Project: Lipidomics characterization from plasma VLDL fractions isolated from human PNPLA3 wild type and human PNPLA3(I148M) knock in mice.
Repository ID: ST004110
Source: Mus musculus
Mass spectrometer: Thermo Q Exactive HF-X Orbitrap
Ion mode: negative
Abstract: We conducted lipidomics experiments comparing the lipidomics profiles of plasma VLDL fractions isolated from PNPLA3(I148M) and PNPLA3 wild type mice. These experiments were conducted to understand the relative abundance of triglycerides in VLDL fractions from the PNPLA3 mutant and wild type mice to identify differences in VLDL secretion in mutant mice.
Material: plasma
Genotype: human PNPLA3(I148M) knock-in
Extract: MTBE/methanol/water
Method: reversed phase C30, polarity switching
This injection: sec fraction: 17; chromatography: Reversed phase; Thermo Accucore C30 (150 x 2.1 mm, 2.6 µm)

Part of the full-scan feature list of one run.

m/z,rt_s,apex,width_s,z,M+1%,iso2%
303.9142,3,1.8e5,5,-,-,-
275.0999,10,6.9e4,42,-,-,-
331.9733,10,6.3e4,7,-,-,-
568.8936,11,5.7e4,13,-,-,-
265.0718,11,4.9e4,5,-,-,-
262.9897,12,5.4e4,9,-,-,-
217.8653,16,1.9e5,6,-,-,-
303.9140,16,1.8e5,5,-,-,-
205.8392,16,1.6e5,6,-,-,-
207.8366,16,1.0e5,6,-,-,-
237.9309,16,9.2e4,5,-,-,-
239.9030,16,7.2e4,12,-,-,-
242.1766,18,4.8e4,16,-,-,-
343.9954,20,6.4e4,44,-,-,-
356.9141,20,5.3e4,17,-,-,-
326.9038,22,5.2e4,7,-,-,-
384.9359,22,5.0e4,14,-,-,-
229.9977,23,5.4e4,14,-,-,-
248.9496,23,1.1e5,7,-,-,-
265.0717,24,5.6e4,11,-,-,-
481.9239,24,5.0e4,21,-,-,-
239.0672,24,4.9e4,20,-,-,-
248.9538,25,2.1e5,14,-,-,-
248.8283,25,5.5e4,10,-,-,-
281.0837,26,5.1e4,26,-,-,-
235.9332,27,4.9e4,16,-,-,-
568.8931,29,5.0e4,32,-,-,-
608.8462,30,6.5e4,38,-,-,-
249.1190,30,5.2e4,10,-,-,-
247.1055,30,4.9e4,30,-,-,-
209.9266,31,9.3e4,6,-,-,-
269.9169,31,5.0e4,12,-,-,-
246.8527,31,4.8e4,11,-,-,-
229.0080,33,6.8e4,49,-,-,-
348.8574,33,6.0e4,19,-,-,-
242.1765,33,5.8e4,9,-,-,-
339.9045,35,1.4e5,47,-,-,-
426.8863,35,6.6e4,12,-,-,-
536.8641,35,6.5e4,24,-,-,-
212.9790,35,6.4e4,36,-,-,-
380.9311,36,6.4e4,49,-,-,-
356.9141,36,5.4e4,13,-,-,-
222.8977,38,1.1e5,51,-,-,-
352.8545,38,9.1e4,9,-,-,-
237.9306,38,8.6e4,7,-,-,-
210.8975,39,6.4e4,9,-,-,-
212.9648,39,5.9e4,27,-,-,-
275.8795,40,5.0e4,12,-,-,-
284.9431,41,4.8e4,10,-,-,-
312.0429,42,6.3e4,23,-,-,-
247.7946,42,5.8e4,16,-,-,-
249.2140,42,5.4e4,10,-,-,-
235.9332,42,5.1e4,22,-,-,-
285.9091,43,7.4e4,37,-,-,-
249.1178,43,5.4e4,16,-,-,-
371.8764,44,1.0e5,39,-,-,-
378.9330,45,1.5e5,37,-,-,-
249.0018,45,1.4e5,13,-,-,-
248.9494,45,1.3e5,22,-,-,-
456.8980,45,5.4e4,30,-,-,-
426.8865,46,7.0e4,15,-,-,-
248.9451,46,1.9e5,25,-,-,-
424.8886,46,1.2e5,53,-,-,-
481.9236,47,5.2e4,23,-,-,-
618.8680,48,5.7e4,12,-,-,-
304.9145,48,5.6e4,22,-,-,-
250.1604,48,5.2e4,50,-,-,-
265.0716,48,5.0e4,24,-,-,-
356.8881,49,5.4e4,25,-,-,-
225.8972,50,2.0e5,4,-,-,-
269.9168,50,5.9e4,14,-,-,-
247.1054,50,5.1e4,9,-,-,-
224.8952,52,6.8e4,36,-,-,-
604.8517,52,6.2e4,52,-,-,-
239.9029,52,6.1e4,32,-,-,-
226.8009,52,6.0e4,32,-,-,-
347.8758,53,8.6e4,31,-,-,-
281.0835,53,4.8e4,5,-,-,-
369.8786,54,1.6e5,46,-,-,-
390.8218,54,5.9e4,39,-,-,-
331.9732,54,5.8e4,20,-,-,-
219.0985,54,5.6e4,40,-,-,-
204.9566,55,7.2e4,21,-,-,-
622.8617,55,6.7e4,28,-,-,-
844.9486,56,5.3e4,25,-,-,-
221.8005,57,1.2e5,38,-,-,-
409.1088,57,1.1e5,6,-,-,-
225.7956,57,9.3e4,37,-,-,-
227.8942,57,9.0e4,9,-,-,-
303.9139,57,9.0e4,11,-,-,-
283.8564,58,2.0e5,5,-,-,-
270.7986,59,8.6e4,4,-,-,-
460.8925,59,6.2e4,22,-,-,-
316.9607,60,2.0e5,9,-,-,-
363.9252,60,1.1e5,4,-,-,-
240.9289,60,8.7e4,4,-,-,-
335.8353,61,1.5e5,4,-,-,-
213.8730,61,1.4e5,5,-,-,-
218.9651,61,1.1e5,8,-,-,-
288.8591,61,7.8e4,4,-,-,-
235.9192,61,6.5e4,34,-,-,-
286.8624,61,6.2e4,11,-,-,-
301.5250,61,5.5e4,11,-,-,-
458.8951,62,6.5e4,57,-,-,-
494.8718,63,1.8e5,12,-,-,-
492.8745,63,1.5e5,12,-,-,-
460.9107,63,1.3e5,13,-,-,-
496.8686,63,1.2e5,15,-,-,-
458.9135,63,1.1e5,11,-,-,-
512.8805,63,8.3e4,14,-,-,-
498.8661,63,7.0e4,14,-,-,-
490.8781,63,5.5e4,8,-,-,-
476.9234,63,5.1e4,9,-,-,-
249.0022,64,1.7e5,12,-,-,-
248.9402,64,1.7e5,15,-,-,-
528.8326,64,1.0e5,13,-,-,-
474.9268,64,9.2e4,11,-,-,-
248.7302,64,6.7e4,26,-,-,-
284.9429,64,5.6e4,8,-,-,-
456.8981,64,4.9e4,36,-,-,-
502.8512,64,4.8e4,7,-,-,-
298.9435,64,9.8e4,12,-,-,-
462.9076,64,7.2e4,10,-,-,-
259.0976,64,7.1e4,12,-,-,-
247.1055,64,6.0e4,14,-,-,-
241.1446,65,1.1e5,12,-,-,-
500.9066,65,7.9e4,18,-,-,-
208.0726,65,6.6e4,17,-,-,-
219.0984,65,6.3e4,45,-,-,-
432.8657,65,6.0e4,5,-,-,-
442.8950,66,5.8e4,12,-,-,-
227.0927,66,4.7e4,9,-,-,-
530.8298,67,1.0e5,12,-,-,-
526.8358,67,8.0e4,13,-,-,-
578.8699,67,5.6e4,9,-,-,-
510.8835,68,1.3e5,13,-,-,-
508.8879,68,1.3e5,14,-,-,-
384.9359,68,9.7e4,18,-,-,-
225.0073,68,7.0e4,12,-,-,-
335.1292,68,6.7e4,7,-,-,-
284.1140,68,6.3e4,10,-,-,-
239.0672,68,5.8e4,13,-,-,-
227.0714,69,1.8e5,9,-,-,-
542.8498,69,8.3e4,13,-,-,-
452.9237,69,8.3e4,10,-,-,-
351.1244,69,6.7e4,9,-,-,-
227.0772,69,5.6e4,6,-,-,-
588.9002,70,1.2e5,18,-,-,-
544.8459,70,8.2e4,14,-,-,-
269.1401,70,6.8e4,9,-,-,-
610.8431,70,4.9e4,24,-,-,-
262.9897,70,4.8e4,11,-,-,-
238.0725,71,7.2e4,8,-,-,-
299.0268,71,6.0e4,7,-,-,-
623.2451,71,5.8e4,9,-,-,-
546.8432,71,5.4e4,11,-,-,-
285.0772,72,1.2e5,9,-,-,-
226.8010,72,7.9e4,28,-,-,-
306.1063,72,5.5e4,15,-,-,-
237.0758,72,5.0e4,20,-,-,-
224.8034,73,1.1e5,65,-,-,-
517.2025,73,1.0e5,17,-,-,-
209.1543,73,7.5e4,15,-,-,-
258.1353,73,6.8e4,8,-,-,-
333.1139,73,6.0e4,9,-,-,-
359.9186,74,1.9e5,9,-,-,-
361.9157,74,1.9e5,8,-,-,-
219.8626,74,1.8e5,6,-,-,-
259.8158,74,1.7e5,4,-,-,-
227.8941,74,1.4e5,6,-,-,-
237.9308,74,6.0e4,8,-,-,-
209.9266,74,5.6e4,17,-,-,-
223.8485,74,5.6e4,8,-,-,-
249.1191,74,4.8e4,20,-,-,-
295.1556,74,8.6e4,17,-,-,-
213.0556,75,1.0e5,12,-,-,-
210.0981,75,7.7e4,11,-,-,-
550.9451,75,5.6e4,23,-,-,-
275.8797,76,7.1e4,33,-,-,-
412.1644,77,7.7e4,14,-,-,-
248.8503,77,7.2e4,24,-,-,-
201.1130,78,1.6e5,8,-,-,-
253.1447,78,1.5e5,11,-,-,-
322.9711,78,1.3e5,9,-,-,-
324.9687,78,8.0e4,9,-,-,-
246.8528,78,6.3e4,33,-,-,-
229.0375,78,5.1e4,11,-,-,-
247.7947,78,5.0e4,23,-,-,-
534.9320,78,4.8e4,15,-,-,-
248.8283,80,5.9e4,32,-,-,-
248.9495,81,1.5e5,28,-,-,-
215.1285,82,4.9e4,7,-,-,-
333.0773,83,1.3e5,7,-,-,-
343.9955,83,6.4e4,31,-,-,-
449.0454,83,5.3e4,6,-,-,-
227.7934,83,4.9e4,44,-,-,-
236.1057,83,1.3e5,9,-,-,-
224.9862,83,9.0e4,13,-,-,-
514.9216,83,5.4e4,33,-,-,-
227.0282,84,5.9e4,42,-,-,-
221.1545,85,8.0e4,6,-,-,-
215.0511,85,7.4e4,10,-,-,-
235.1703,85,5.1e4,5,-,-,-
844.9479,86,7.2e4,30,-,-,-
245.9891,86,5.9e4,33,-,-,-
409.1087,87,1.9e5,9,1,32,-
523.1017,87,1.4e5,9,-,-,-
283.8563,87,1.4e5,4,-,-,-
285.8536,87,9.2e4,5,-,-,-
317.0825,87,7.2e4,12,-,-,-
222.8976,89,1.2e5,105,-,-,-
284.9430,90,6.8e4,26,-,-,-
212.9649,90,6.1e4,26,-,-,-
446.7682,90,4.9e4,32,-,-,-
282.0985,91,1.3e5,9,-,-,-
455.1145,91,7.2e4,9,-,-,-
247.1055,91,5.4e4,13,-,-,-
308.0761,91,5.1e4,5,-,-,-
347.8761,92,1.4e5,88,-,-,-
224.8952,92,9.5e4,34,-,-,-
225.7956,93,1.8e5,48,-,-,-
248.7295,93,7.0e4,15,-,-,-
243.0605,94,5.9e4,4,-,-,-
249.9636,95,5.9e4,7,-,-,-
293.1400,97,1.0e5,11,-,-,-
239.0672,97,5.6e4,28,-,-,-
794.9507,97,5.4e4,12,-,-,-
253.0827,97,4.8e4,14,-,-,-
272.8989,99,7.7e4,74,-,-,-
248.9411,100,1.6e5,12,-,-,-
265.1483,100,1.6e5,8,-,-,-
242.1765,100,6.1e4,20,-,-,-
289.0875,101,1.0e5,5,-,-,-
212.8818,101,2.1e5,144,-,-,-
236.9297,101,1.8e5,9,-,-,-
350.8573,101,1.7e5,7,-,-,-
362.8759,101,1.6e5,4,-,-,-
237.9308,101,8.8e4,11,-,-,-
250.9807,101,7.4e4,55,-,-,-
250.1602,101,5.4e4,31,-,-,-
534.9313,101,5.3e4,35,-,-,-
297.1533,104,1.8e5,21,-,-,-
343.9952,105,5.2e4,8,-,-,-
233.1545,109,6.1e4,8,-,-,-
248.9387,110,1.5e5,8,-,-,-
248.9495,110,1.4e5,14,-,-,-
486.9521,111,5.1e4,18,-,-,-
249.0058,115,1.7e5,17,-,-,-
285.9092,116,7.5e4,64,-,-,-
267.9192,116,5.5e4,26,-,-,-
359.9028,116,5.1e4,14,-,-,-
236.9299,117,1.0e5,11,-,-,-
248.7300,117,8.0e4,30,-,-,-
794.9521,118,8.9e4,15,-,-,-
356.8881,118,6.5e4,48,-,-,-
460.8920,118,4.8e4,36,-,-,-
284.9429,118,4.7e4,21,-,-,-
214.8792,119,5.9e4,62,-,-,-
237.9306,120,4.9e4,6,-,-,-
248.8278,121,6.2e4,15,-,-,-
490.8586,121,5.3e4,9,-,-,-
249.2142,122,7.5e4,18,-,-,-
346.1454,122,5.9e4,11,-,-,-
602.8534,122,4.9e4,9,-,-,-
256.9554,123,1.8e5,17,-,-,-
226.9656,123,1.0e5,15,-,-,-
212.9790,123,5.1e4,30,-,-,-
249.1182,125,6.4e4,66,-,-,-
209.9263,125,5.0e4,5,-,-,-
239.0672,125,4.8e4,18,-,-,-
283.1918,126,9.2e4,15,-,-,-
236.9295,126,7.5e4,6,-,-,-
561.8785,126,6.4e4,22,-,-,-
210.8977,126,5.4e4,14,-,-,-
235.9332,126,5.1e4,19,-,-,-
248.9495,128,1.1e5,10,-,-,-
247.1054,128,5.1e4,33,-,-,-
394.8912,129,5.2e4,11,-,-,-
215.8683,131,1.9e5,9,-,-,-
225.8971,131,1.8e5,10,-,-,-
207.8367,131,9.0e4,9,-,-,-
237.9307,131,5.0e4,12,-,-,-
284.9429,132,4.7e4,15,-,-,-
250.9808,133,7.4e4,27,-,-,-
456.7974,133,4.9e4,34,-,-,-
426.8865,134,9.8e4,32,-,-,-
248.9424,135,1.6e5,16,-,-,-
249.0022,135,1.5e5,11,-,-,-
239.9029,136,5.6e4,78,-,-,-
235.9192,136,5.5e4,21,-,-,-
247.7948,136,5.1e4,12,-,-,-
225.9084,137,1.4e5,134,-,-,-
212.9789,137,6.1e4,14,-,-,-
490.8587,139,5.1e4,34,-,-,-
248.8298,139,5.0e4,6,-,-,-
359.9028,140,5.4e4,21,-,-,-
624.8594,140,5.3e4,14,-,-,-
249.0065,141,1.7e5,8,-,-,-
248.9450,142,1.8e5,4,-,-,-
245.9890,142,7.2e4,14,-,-,-
540.9234,143,5.6e4,9,-,-,-
249.9640,143,5.5e4,4,-,-,-
346.9966,144,5.7e4,25,-,-,-
242.1766,144,5.7e4,32,-,-,-
282.9428,144,4.8e4,12,-,-,-
304.9146,144,4.9e4,10,-,-,-
219.0984,145,5.3e4,25,-,-,-
556.8710,145,5.2e4,4,-,-,-
394.8913,145,4.9e4,17,-,-,-
844.9483,146,7.2e4,46,-,-,-
514.9215,146,6.5e4,41,-,-,-
534.9313,146,6.3e4,40,-,-,-
326.1880,147,6.4e4,24,-,-,-
203.0600,147,5.2e4,9,-,-,-
224.9825,148,9.7e4,36,-,-,-
248.8299,148,6.5e4,41,-,-,-
250.1607,148,5.2e4,5,-,-,-
561.8783,148,5.0e4,20,-,-,-
249.0022,149,1.7e5,13,-,-,-
642.8078,149,6.2e4,14,-,-,-
624.8584,149,6.0e4,7,-,-,-
485.1400,152,7.3e4,8,-,-,-
267.9193,152,6.2e4,15,-,-,-
378.9330,153,1.8e5,191,-,-,-
239.0672,153,5.0e4,10,-,-,-
248.9407,154,1.9e5,13,-,-,-
248.7300,154,9.6e4,36,-,-,-
236.9296,154,1.1e5,29,-,-,-
209.9265,155,7.6e4,6,-,-,-
556.8716,156,6.3e4,6,-,-,-
248.8265,157,5.5e4,9,-,-,-
480.9612,157,5.1e4,10,-,-,-
227.9064,158,9.9e4,58,-,-,-
235.9329,158,5.5e4,11,-,-,-
247.7946,158,5.2e4,12,-,-,-
224.9843,160,8.6e4,9,-,-,-
304.9146,161,5.5e4,20,-,-,-
258.9166,161,5.2e4,6,-,-,-
249.0068,162,1.6e5,7,-,-,-
249.2140,162,7.2e4,14,-,-,-
204.9566,163,7.3e4,156,-,-,-
522.9100,165,5.3e4,33,-,-,-
248.9422,166,1.8e5,16,-,-,-
349.8734,166,1.1e5,35,-,-,-
640.8105,166,6.8e4,27,-,-,-
248.8265,166,5.4e4,12,-,-,-
249.0023,167,1.6e5,12,-,-,-
312.9214,167,5.5e4,14,-,-,-
249.1171,170,6.0e4,21,-,-,-
284.9429,170,5.8e4,23,-,-,-
253.1450,170,5.1e4,8,-,-,-
250.9807,172,7.2e4,17,-,-,-
446.9064,172,7.0e4,106,-,-,-
250.1604,172,5.4e4,37,-,-,-
247.7947,172,5.2e4,29,-,-,-
348.8574,173,7.4e4,9,-,-,-
362.8760,173,6.8e4,65,-,-,-
248.9494,174,1.6e5,40,-,-,-
249.9636,174,5.8e4,15,-,-,-
237.9306,174,5.7e4,5,-,-,-
212.9790,174,5.6e4,42,-,-,-
446.7687,174,4.9e4,13,-,-,-
602.8539,174,4.7e4,10,-,-,-
249.0058,175,2.0e5,12,-,-,-
586.8379,175,5.9e4,23,-,-,-
624.8586,176,6.4e4,21,-,-,-
394.8179,178,5.0e4,12,-,-,-
224.9791,179,1.1e5,5,-,-,-
380.9312,179,9.9e4,120,-,-,-
301.5261,179,4.8e4,28,-,-,-
248.9450,180,1.9e5,6,-,-,-
284.9429,180,5.8e4,33,-,-,-
663.4364,180,5.1e4,19,-,-,-
244.0553,180,4.9e4,9,-,-,-
227.0282,180,5.3e4,36,-,-,-
312.9214,182,5.4e4,12,-,-,-
249.0017,183,1.9e5,11,-,-,-
359.9028,184,6.9e4,43,-,-,-
590.8972,184,5.5e4,5,-,-,-
339.2005,186,1.0e5,25,-,-,-
249.0092,186,1.0e5,10,-,-,-
356.8883,186,5.8e4,20,-,-,-
556.8715,187,6.4e4,18,-,-,-
794.9517,187,5.9e4,33,-,-,-
480.9607,187,5.7e4,14,-,-,-
586.8377,187,5.2e4,4,-,-,-
642.8075,188,5.6e4,15,-,-,-
224.9787,189,6.4e4,9,-,-,-
225.8972,191,9.5e4,10,-,-,-
226.8007,191,5.5e4,34,-,-,-
249.0031,193,1.8e5,11,-,-,-
552.9428,193,7.8e4,72,-,-,-
214.8792,193,5.1e4,14,-,-,-
339.9045,194,2.0e5,252,-,-,-
424.8887,194,1.9e5,215,-,-,-
249.1185,194,5.8e4,18,-,-,-
481.9238,195,6.9e4,121,-,-,-
248.8274,195,6.2e4,14,-,-,-
249.1196,195,5.9e4,18,-,-,-
485.3388,196,1.7e5,8,-,-,-
